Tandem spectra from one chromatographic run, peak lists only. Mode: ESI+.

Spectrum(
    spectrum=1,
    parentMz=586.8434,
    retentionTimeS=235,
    masses=[89.061,133.086,155.068,173.076,175.095,177.112,180.101,195.119,217.105,243.123,261.132,283.178,303.166,305.164,349.184,393.211,419.233,437.237,481.270,525.292,578.322,578.821],
    heights=[100,72,23,21,22,53,16,19,38,27,23,15,15,30,31,44,16,42,31,15,30,18]
)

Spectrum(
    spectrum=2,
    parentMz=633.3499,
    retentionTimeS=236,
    masses=[87.046,89.061,133.084,177.111,189.086,245.123,263.144,291.172,303.168,305.159,329.158,331.174,349.185,393.208,437.233,525.278,600.323,630.240,630.327,630.829,631.259,631.333],
    heights=[31,98,100,79,36,26,29,28,49,31,28,38,29,56,68,33,35,25,85,36,38,70]
)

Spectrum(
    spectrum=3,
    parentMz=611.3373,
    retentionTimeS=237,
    masses=[87.044,89.061,133.087,134.092,155.069,177.113,182.080,199.097,217.105,261.129,287.150,303.168,305.155,349.187,393.209,437.236,481.261,529.301,600.831,608.313,608.814,609.323],
    heights=[16,45,65,12,9,28,9,10,11,15,11,19,26,20,10,16,9,11,14,100,46,40]
)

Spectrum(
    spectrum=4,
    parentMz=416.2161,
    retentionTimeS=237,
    masses=[107.050,121.029,122.031,137.060,165.055,166.059,180.102,192.042,207.065,208.069,211.076,220.134,237.160,239.070,250.144,251.091,252.094,253.089,267.169,271.095,357.133,358.137],
    heights=[31,24,5,15,100,9,5,5,79,11,12,13,6,9,14,46,7,4,5,12,36,8]
)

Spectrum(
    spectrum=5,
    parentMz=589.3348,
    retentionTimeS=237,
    masses=[87.044,89.060,131.069,133.086,134.089,155.073,175.098,177.113,195.121,199.097,229.154,239.152,243.124,283.178,287.150,305.157,371.165,375.201,464.155,544.189,586.302,586.815],
    heights=[14,90,11,100,18,11,12,51,20,18,22,12,16,11,11,11,10,22,12,16,36,21]
)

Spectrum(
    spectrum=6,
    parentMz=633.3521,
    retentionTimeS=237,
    masses=[89.060,111.045,133.086,137.058,166.086,175.101,177.113,187.108,195.125,217.105,263.139,283.178,301.128,303.170,375.201,393.208,437.239,588.273,615.240,630.328,630.830,631.308],
    heights=[84,17,100,18,19,16,49,18,22,28,18,17,29,29,18,29,24,17,17,58,67,17]
)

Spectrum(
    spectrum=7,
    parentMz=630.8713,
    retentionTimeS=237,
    masses=[86.097,89.061,133.086,137.062,177.112,206.114,229.155,239.147,265.166,287.152,303.169,327.204,331.175,359.159,375.213,393.206,420.237,448.192,481.257,627.302,628.331,629.247],
    heights=[18,61,100,14,27,17,18,31,19,28,30,17,21,25,15,19,14,29,14,14,14,22]
)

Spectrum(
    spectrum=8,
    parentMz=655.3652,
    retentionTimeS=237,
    masses=[133.088,134.089,173.093,177.110,229.159,261.130,303.173,304.172,305.159,331.081,393.213,437.242,482.263,503.275,525.290,644.861,652.334,652.851,653.162,653.265,653.349,653.830],
    heights=[100,22,22,34,31,48,53,29,28,56,29,32,23,31,23,34,60,22,23,31,40,28]
)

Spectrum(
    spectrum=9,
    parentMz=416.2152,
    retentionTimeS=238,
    masses=[72.081,73.029,107.050,121.029,137.060,165.055,166.059,167.071,192.043,207.065,208.069,211.077,220.135,239.071,250.146,251.093,252.095,253.086,256.076,271.098,357.134,358.137],
    heights=[4,7,26,32,8,100,9,4,12,77,12,19,9,11,4,33,3,5,3,8,35,6]
)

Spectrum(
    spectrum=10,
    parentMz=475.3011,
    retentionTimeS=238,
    masses=[70.066,72.080,86.097,110.072,116.072,120.082,166.088,180.101,183.149,185.164,187.142,201.123,206.080,213.161,217.135,219.150,227.071,229.155,230.156,247.142,289.203,295.107],
    heights=[26,8,5,5,9,45,4,10,5,4,5,4,4,8,4,14,4,100,8,5,4,4]
)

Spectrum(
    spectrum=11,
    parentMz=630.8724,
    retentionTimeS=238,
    masses=[89.060,133.086,177.113,195.123,221.140,231.123,239.150,261.132,283.172,287.146,301.130,303.173,305.156,333.192,349.182,375.202,393.214,448.207,481.260,482.263,622.346,627.320],
    heights=[98,100,59,15,15,12,17,27,13,13,17,14,36,12,19,14,22,15,29,17,29,11]
)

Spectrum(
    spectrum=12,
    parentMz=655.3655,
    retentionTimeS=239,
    masses=[89.061,133.086,134.089,177.112,261.129,283.177,303.172,340.175,370.186,437.240,481.262,483.277,501.285,502.281,518.281,568.323,598.325,599.329,634.362,652.349,652.842,653.338],
    heights=[64,100,18,34,29,20,21,16,26,29,16,19,27,18,21,22,55,17,17,38,16,22]
)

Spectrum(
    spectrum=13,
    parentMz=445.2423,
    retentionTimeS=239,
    masses=[72.081,137.060,138.064,179.071,180.102,250.145,251.148,267.172,268.175,445.236],
    heights=[10,81,7,16,3,100,16,47,8,4]
)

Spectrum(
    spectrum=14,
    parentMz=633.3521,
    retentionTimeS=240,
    masses=[89.060,113.060,133.086,175.098,177.114,187.109,217.103,221.140,261.134,287.147,301.126,303.172,305.155,349.181,393.211,437.238,448.205,481.257,630.330,630.831,631.327,631.829],
    heights=[60,14,100,16,44,14,14,21,26,13,20,20,22,22,20,26,13,16,86,56,16,16]
)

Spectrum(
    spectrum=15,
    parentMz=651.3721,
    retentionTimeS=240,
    masses=[89.060,116.070,133.086,177.112,229.154,264.125,305.158,311.179,339.173,341.184,349.181,359.194,360.192,369.180,387.194,393.221,405.203,437.234,452.251,482.261,500.278,597.330],
    heights=[90,35,43,32,45,23,27,38,64,46,26,100,27,38,62,20,30,24,31,30,29,23]
)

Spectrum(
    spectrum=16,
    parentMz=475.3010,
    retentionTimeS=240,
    masses=[70.066,80.055,84.045,86.097,120.082,130.053,166.086,180.099,211.095,217.136,219.152,229.155,230.155,231.158,232.099,248.148,256.101,290.107,329.140,370.213,376.230,472.195],
    heights=[32,7,5,5,40,5,5,4,5,5,17,100,13,4,6,5,6,4,4,5,5,8]
)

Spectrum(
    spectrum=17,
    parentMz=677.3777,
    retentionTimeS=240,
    masses=[87.044,89.060,133.087,134.090,136.076,177.111,217.104,221.136,229.155,303.168,327.199,349.187,393.210,437.231,656.354,666.375,674.271,674.359,674.858,675.263,675.359,675.859],
    heights=[10,30,100,13,10,21,15,10,10,12,16,22,22,16,10,13,11,56,32,14,16,18]
)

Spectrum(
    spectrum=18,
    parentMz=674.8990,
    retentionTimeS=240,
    masses=[87.045,89.061,133.085,155.071,177.113,180.100,221.144,243.123,261.130,283.173,305.152,313.161,349.184,450.228,481.259,525.302,630.821,658.231,671.273,672.209,672.367,673.322],
    heights=[20,37,100,17,67,19,24,36,24,27,22,18,29,17,20,30,20,20,24,22,24,35]
)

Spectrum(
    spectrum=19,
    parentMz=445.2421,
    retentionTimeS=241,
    masses=[72.081,84.081,114.093,137.059,138.063,148.074,179.072,180.074,180.102,250.144,251.147,267.172,268.172,269.172],
    heights=[22,3,5,91,6,4,21,4,5,100,18,42,9,3]
)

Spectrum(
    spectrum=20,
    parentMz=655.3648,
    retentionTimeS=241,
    masses=[89.060,133.086,177.113,178.115,221.137,239.152,261.130,287.153,305.157,331.173,349.182,393.214,437.238,481.267,525.284,598.331,644.354,644.855,652.344,652.844,653.353,653.842],
    heights=[72,100,30,13,13,14,15,17,32,14,18,21,24,21,19,18,16,13,68,52,26,13]
)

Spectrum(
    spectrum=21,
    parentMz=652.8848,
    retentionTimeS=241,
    masses=[89.061,133.087,177.114,243.120,287.149,303.171,305.158,341.185,349.183,387.189,393.208,452.253,482.264,500.276,525.279,567.316,568.323,597.328,598.329,633.347,644.359,651.372],
    heights=[60,100,45,19,21,17,27,19,23,25,25,34,67,24,17,27,18,36,19,23,26,23]
)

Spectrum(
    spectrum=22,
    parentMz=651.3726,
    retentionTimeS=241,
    masses=[89.060,133.086,177.113,180.101,217.105,264.124,305.156,311.178,339.170,340.176,341.186,349.184,351.169,359.197,369.180,387.189,388.194,437.240,452.254,481.259,482.262,525.290],
    heights=[72,100,24,33,25,30,28,41,31,22,72,25,25,49,53,80,36,45,40,49,38,24]
)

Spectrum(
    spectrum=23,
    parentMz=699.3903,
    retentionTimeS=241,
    masses=[89.061,120.081,133.086,171.114,175.096,177.113,199.095,221.136,229.155,301.146,303.172,393.211,437.235,525.302,644.007,655.346,688.381,688.885,696.371,696.863,697.308,697.390],
    heights=[41,15,100,19,16,60,16,27,17,16,24,16,20,23,27,22,36,16,58,46,15,29]
)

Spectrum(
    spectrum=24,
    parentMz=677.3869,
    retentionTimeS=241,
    masses=[87.045,89.060,111.042,133.086,177.113,182.078,217.107,221.140,283.175,305.161,331.170,349.184,393.206,437.237,481.271,525.292,569.320,666.371,666.871,674.352,674.857,675.363],
    heights=[12,56,15,100,26,15,29,12,24,30,12,15,12,24,12,18,13,22,19,68,42,20]
)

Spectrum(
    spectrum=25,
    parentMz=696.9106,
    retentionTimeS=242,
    masses=[89.059,133.087,177.113,239.147,261.133,274.143,287.142,303.173,305.155,327.197,349.182,375.205,394.216,419.227,437.243,525.291,561.206,570.315,652.821,693.349,694.307,694.361],
    heights=[44,67,100,18,15,12,12,17,12,12,15,11,12,15,11,11,12,11,14,12,14,16]
)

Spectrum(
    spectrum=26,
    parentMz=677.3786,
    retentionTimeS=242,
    masses=[89.060,133.087,175.096,177.112,199.095,221.143,261.133,287.152,303.172,305.156,349.181,375.200,393.208,437.237,481.269,569.312,666.370,666.873,674.359,674.863,675.352,675.853],
    heights=[47,100,16,42,10,16,16,10,12,27,21,9,11,24,21,10,37,21,62,49,21,10]
)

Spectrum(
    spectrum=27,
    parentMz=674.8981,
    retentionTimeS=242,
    masses=[89.060,133.087,151.093,157.085,177.110,221.140,239.149,261.130,283.173,287.156,305.157,349.181,371.229,375.197,393.211,437.236,481.260,525.296,666.370,666.872,667.382,673.329],
    heights=[49,100,8,8,33,11,11,26,8,10,23,27,15,9,22,27,19,12,32,17,9,8]
)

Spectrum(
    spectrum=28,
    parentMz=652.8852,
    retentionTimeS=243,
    masses=[89.060,117.090,131.071,133.085,177.112,239.151,243.122,283.168,287.147,303.167,305.159,331.177,349.185,371.223,375.203,387.190,393.214,415.257,482.264,567.323,597.328,651.345],
    heights=[24,12,17,100,63,13,13,12,15,19,13,12,18,12,12,10,12,16,24,19,18,15]
)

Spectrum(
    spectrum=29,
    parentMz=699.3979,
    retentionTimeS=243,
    masses=[89.060,133.086,177.112,221.136,283.175,305.161,326.210,331.172,349.180,371.228,375.205,393.204,415.258,419.230,644.018,688.380,688.889,696.368,696.872,697.366,697.411,697.858],
    heights=[43,100,21,10,13,12,11,10,19,12,11,20,10,15,13,14,21,42,41,16,16,11]
)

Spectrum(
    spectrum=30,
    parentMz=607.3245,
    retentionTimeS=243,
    masses=[70.065,86.097,343.166,344.169,345.177,349.106,390.222,438.201,464.218,465.216,466.230,467.241,482.230,484.232,485.254,589.296,590.314,592.328,607.315],
    heights=[3,4,100,36,6,3,4,5,12,7,9,10,5,5,3,9,4,3,15]
)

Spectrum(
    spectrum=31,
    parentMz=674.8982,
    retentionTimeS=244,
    masses=[89.061,131.071,133.087,137.062,175.095,177.111,199.096,217.115,221.140,243.124,265.164,287.144,305.153,327.199,331.174,371.230,375.197,393.207,415.256,481.269,569.312,666.369],
    heights=[60,13,100,8,16,48,8,8,13,11,9,9,9,10,13,11,11,9,13,11,9,10]
)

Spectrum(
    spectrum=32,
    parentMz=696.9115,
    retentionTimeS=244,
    masses=[87.043,89.060,133.086,177.111,243.121,262.138,287.152,305.157,327.207,331.178,349.180,371.226,393.216,419.230,437.232,481.257,525.288,685.909,688.383,688.888,693.264,694.297],
    heights=[11,58,100,29,23,9,16,12,13,10,20,12,15,10,15,17,13,10,13,12,9,10]
)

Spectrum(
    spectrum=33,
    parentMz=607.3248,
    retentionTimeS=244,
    masses=[70.065,116.072,120.080,166.097,180.102,229.157,257.126,318.177,340.129,343.165,344.169,392.199,439.209,464.222,465.225,466.229,481.223,482.231,483.234,484.244,522.245,589.305],
    heights=[4,5,6,4,8,4,5,4,4,100,36,4,5,15,13,17,8,7,8,4,4,5]
)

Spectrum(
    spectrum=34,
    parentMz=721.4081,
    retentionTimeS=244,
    masses=[89.060,133.088,138.059,177.113,180.103,199.095,261.132,283.177,303.166,305.158,376.211,391.198,393.207,394.208,419.216,421.184,456.295,481.258,559.293,569.322,718.396,718.890],
    heights=[28,100,14,41,10,13,15,11,19,14,10,10,17,11,11,10,9,14,10,9,21,26]
)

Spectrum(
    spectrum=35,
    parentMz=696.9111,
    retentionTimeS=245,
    masses=[87.046,89.060,133.086,155.072,177.113,195.124,199.096,217.105,221.138,243.126,303.166,327.199,331.175,349.182,375.202,393.206,437.239,481.267,525.289,688.384,688.886,695.354],
    heights=[13,38,100,15,48,13,11,12,13,10,9,12,11,35,17,12,13,20,16,13,14,11]
)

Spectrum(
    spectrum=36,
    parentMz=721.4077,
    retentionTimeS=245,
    masses=[87.045,89.060,130.086,131.068,133.086,177.110,217.104,221.139,304.183,331.174,349.182,375.204,419.229,481.258,525.283,591.307,710.395,710.912,711.893,718.381,718.901,719.371],
    heights=[35,83,14,16,100,51,25,21,16,14,38,21,18,30,31,15,49,15,15,72,43,46]
)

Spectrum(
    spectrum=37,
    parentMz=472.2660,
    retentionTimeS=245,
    masses=[120.084,123.116,134.096,136.075,156.075,168.075,180.107,182.092,197.129,229.154,291.155,303.166,329.158,346.150,347.172,348.175,349.184,391.180,393.212,459.211,469.195,470.227],
    heights=[3,4,5,4,4,8,13,27,4,5,3,4,4,4,100,20,6,4,4,4,4,4]
)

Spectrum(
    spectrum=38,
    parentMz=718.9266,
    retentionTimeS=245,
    masses=[89.061,133.086,155.071,175.099,177.113,199.093,221.139,243.125,283.174,287.146,305.151,327.198,371.193,371.229,375.207,393.211,437.237,481.263,525.288,710.398,710.895,711.391],
    heights=[40,100,15,12,39,14,15,15,15,17,16,18,11,21,13,13,21,20,23,35,20,16]
)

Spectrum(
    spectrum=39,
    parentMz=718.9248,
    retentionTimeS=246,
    masses=[87.045,89.060,131.068,133.086,134.091,155.070,166.090,177.111,204.086,217.104,239.150,261.131,305.160,309.185,327.201,331.174,349.182,371.224,393.208,437.237,710.396,710.903],
    heights=[22,62,13,100,17,14,14,55,11,14,14,10,12,10,18,19,23,15,22,18,27,10]
)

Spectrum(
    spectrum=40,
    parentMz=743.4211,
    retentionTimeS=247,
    masses=[87.047,89.060,111.043,133.085,177.112,219.123,221.134,231.123,265.165,283.146,287.145,305.156,375.203,437.255,482.266,569.318,732.411,732.914,740.390,740.888,741.357,741.399],
    heights=[20,59,19,100,41,17,26,19,23,21,30,25,19,25,19,19,48,40,25,72,32,45]
)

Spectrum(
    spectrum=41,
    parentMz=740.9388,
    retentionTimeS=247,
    masses=[89.060,133.086,175.097,177.115,217.104,221.137,289.168,305.159,327.200,331.172,349.181,393.207,415.248,463.249,481.264,525.292,569.318,732.407,732.914,733.431,738.455,739.331],
    heights=[78,100,17,82,18,16,24,19,17,31,30,19,18,20,23,21,20,30,15,19,16,21]
)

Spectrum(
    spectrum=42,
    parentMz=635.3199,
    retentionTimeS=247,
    masses=[72.081,89.060,98.062,136.076,180.101,204.093,207.117,303.169,343.166,344.169,345.168,347.165,377.147,429.110,436.193,451.189,467.244,508.204,510.209,511.228,557.182,615.248],
    heights=[4,5,5,4,6,5,5,10,100,23,6,4,6,5,10,5,5,11,6,15,4,5]
)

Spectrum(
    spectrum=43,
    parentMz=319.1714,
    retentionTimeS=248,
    masses=[93.071,106.066,107.071,108.081,120.080,123.046,124.076,132.082,134.060,135.068,136.074,148.076,149.080,166.086,167.088,176.072,177.078,188.071,194.081,195.087,214.087],
    heights=[3,24,3,3,8,5,6,6,39,13,5,100,12,47,3,17,4,3,27,4,3]
)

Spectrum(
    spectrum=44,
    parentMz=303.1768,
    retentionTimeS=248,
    masses=[94.065,96.081,106.066,107.049,120.081,121.088,122.060,124.075,125.081,135.067,135.102,138.091,148.076,162.092,180.103,181.106,185.074,199.085,211.086,212.110,227.122],
    heights=[7,6,10,5,34,45,5,28,7,6,6,24,22,17,100,10,6,5,7,6,9]
)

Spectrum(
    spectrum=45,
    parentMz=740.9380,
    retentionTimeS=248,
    masses=[89.061,133.087,155.069,177.113,265.171,287.146,303.165,328.211,349.185,350.190,371.226,375.198,393.215,481.256,507.279,613.344,732.411,732.869,733.403,737.309,738.333,739.285],
    heights=[52,100,25,54,13,16,17,16,20,26,25,20,20,19,19,16,14,17,21,16,19,14]
)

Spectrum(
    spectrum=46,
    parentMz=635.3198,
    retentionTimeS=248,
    masses=[72.081,89.061,120.082,133.087,166.085,180.101,225.115,259.127,260.102,273.158,301.158,311.147,343.122,343.166,344.167,345.167,363.122,378.166,466.231,467.240,508.215,510.222],
    heights=[5,5,5,7,5,13,5,6,5,12,8,5,8,100,29,9,6,7,5,8,6,24]
)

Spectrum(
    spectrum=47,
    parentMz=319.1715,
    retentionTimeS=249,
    masses=[77.039,106.064,107.074,110.060,120.081,124.076,132.083,134.060,135.068,136.074,148.076,149.082,150.090,166.086,167.092,176.071,194.081],
    heights=[4,15,6,4,7,9,5,21,14,5,100,9,4,44,5,12,38]
)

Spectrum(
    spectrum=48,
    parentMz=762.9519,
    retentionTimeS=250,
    masses=[89.060,133.087,177.109,239.150,261.132,287.146,309.191,326.912,327.207,413.121,437.243,481.255,504.310,547.327,572.305,577.841,637.247,644.005,665.706,679.390,760.484,761.366],
    heights=[37,100,60,18,20,19,25,15,18,16,18,23,26,17,15,14,16,20,14,17,15,20]
)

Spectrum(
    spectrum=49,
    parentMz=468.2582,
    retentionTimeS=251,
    masses=[110.071,156.077,180.101,225.141,271.146,285.161,286.162,343.166,344.174,345.176,466.290],
    heights=[12,7,7,3,3,17,4,17,100,18,4]
)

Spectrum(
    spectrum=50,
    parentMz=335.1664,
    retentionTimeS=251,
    masses=[130.066,144.079,173.073,199.086,211.083,212.106,213.103,214.111,215.116,225.065,226.079,227.082,228.090,229.135,240.100,241.097,243.113,255.113,257.130,258.131,283.108,285.124],
    heights=[20,9,11,9,8,17,15,10,9,11,11,11,15,60,18,41,20,18,100,22,9,16]
)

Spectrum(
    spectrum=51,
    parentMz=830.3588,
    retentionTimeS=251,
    masses=[89.058,133.091,138.053,180.102,181.103,182.105,212.099,229.149,301.118,303.171,304.173,346.143,403.104,528.183,529.189,530.178,593.310],
    heights=[4,4,3,38,8,3,4,3,3,100,21,4,4,11,7,3,3]
)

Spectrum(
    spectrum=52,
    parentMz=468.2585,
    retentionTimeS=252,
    masses=[110.071,156.077,225.139,271.145,283.146,285.160,286.165,343.167,344.173,345.177,465.199],
    heights=[6,11,5,7,3,32,7,18,100,26,5]
)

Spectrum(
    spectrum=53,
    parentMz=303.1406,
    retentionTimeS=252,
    masses=[94.067,96.080,120.081,121.089,122.061,124.076,134.096,138.092,162.090,180.102,189.102,200.096,212.110,214.075,214.120,215.084,228.089,229.132,242.103,243.114,255.112,257.129],
    heights=[9,12,17,11,10,40,8,27,9,100,7,8,8,9,9,13,18,26,14,14,8,32]
)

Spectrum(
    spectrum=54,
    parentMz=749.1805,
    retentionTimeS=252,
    masses=[283.115,303.170,352.145,357.140,413.113,432.174,458.075,459.070,465.195,578.151,618.098,637.017,664.013],
    heights=[55,56,47,47,49,47,100,68,55,67,55,51,48]
)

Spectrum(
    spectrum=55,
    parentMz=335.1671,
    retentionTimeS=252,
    masses=[130.066,174.092,180.103,186.127,200.102,210.110,212.107,214.119,215.080,215.118,228.095,229.096,229.135,230.104,240.098,241.095,242.110,243.115,244.114,257.128,258.133,285.122],
    heights=[6,6,6,6,13,13,13,11,9,7,11,10,44,7,8,7,15,25,6,100,12,31]
)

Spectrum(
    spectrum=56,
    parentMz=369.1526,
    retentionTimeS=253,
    masses=[84.082,95.050,110.074,115.054,118.066,123.045,124.077,125.047,130.065,132.081,142.066,144.044,144.083,146.060,147.044,159.093,160.095,170.060,188.071,189.076,201.128,247.929],
    heights=[7,10,7,6,12,94,8,7,15,15,12,6,11,74,6,59,6,17,100,10,6,6]
)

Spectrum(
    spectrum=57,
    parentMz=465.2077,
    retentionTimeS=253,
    masses=[110.071,156.077,180.103,271.145,283.148,285.161,343.166,344.174,345.177,465.202],
    heights=[6,6,5,6,3,21,15,100,15,34]
)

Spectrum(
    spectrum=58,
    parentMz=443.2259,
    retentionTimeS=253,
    masses=[110.073,117.035,120.084,124.077,134.041,137.062,139.044,145.029,146.032,149.059,177.055,178.060,180.102,205.093,209.079,217.045,250.145,251.145,267.170,290.104,304.176,322.104],
    heights=[7,13,5,4,4,10,4,58,12,17,100,12,10,4,4,5,21,4,27,10,4,6]
)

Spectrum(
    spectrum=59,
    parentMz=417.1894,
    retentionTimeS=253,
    masses=[107.049,108.052,122.028,130.065,146.061,188.072,189.079,225.102,226.110,233.117,234.091,239.118,240.126,241.128,247.112,253.134,254.125,275.130,281.126,294.113,299.141,300.144],
    heights=[100,9,8,29,15,76,11,10,50,69,28,25,39,12,12,9,32,10,16,27,14,11]
)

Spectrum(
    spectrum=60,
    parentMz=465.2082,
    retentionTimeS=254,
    masses=[110.072,156.077,180.102,271.145,285.161,308.114,343.167,344.174,345.178],
    heights=[11,14,8,5,16,9,18,100,20]
)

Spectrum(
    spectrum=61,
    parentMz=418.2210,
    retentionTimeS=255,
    masses=[107.050,120.082,130.065,180.103,188.073,235.125,236.126,249.138,279.120,294.137,295.140],
    heights=[5,12,4,3,5,10,3,9,3,100,19]
)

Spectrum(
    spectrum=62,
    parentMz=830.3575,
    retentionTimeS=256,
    masses=[124.077,180.102,181.108,301.153,303.171,304.174,305.179,403.099,528.180,529.187,530.195,585.276],
    heights=[4,39,4,3,100,24,4,14,18,7,4,12]
)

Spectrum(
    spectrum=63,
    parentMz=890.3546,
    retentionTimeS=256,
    masses=[177.115,180.103,190.051,204.082,269.140,303.171,304.171,305.179,463.092,464.097,588.175,887.391],
    heights=[5,69,6,7,6,100,36,6,34,9,15,5]
)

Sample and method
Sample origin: Homo sapiens
Mass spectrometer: maXis
Preparation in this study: Stool extracted overnight at 4 C in 70% methanol with sulfamethoxazole standard, diluted 1:4; Kinetex C18 UPLC, Bruker maxis qTOF, positive mode, data-dependent MS2.
Material: feces
Clinical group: ulcerative colitis
Project: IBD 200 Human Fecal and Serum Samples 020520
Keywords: human, fecal, IBD
Repository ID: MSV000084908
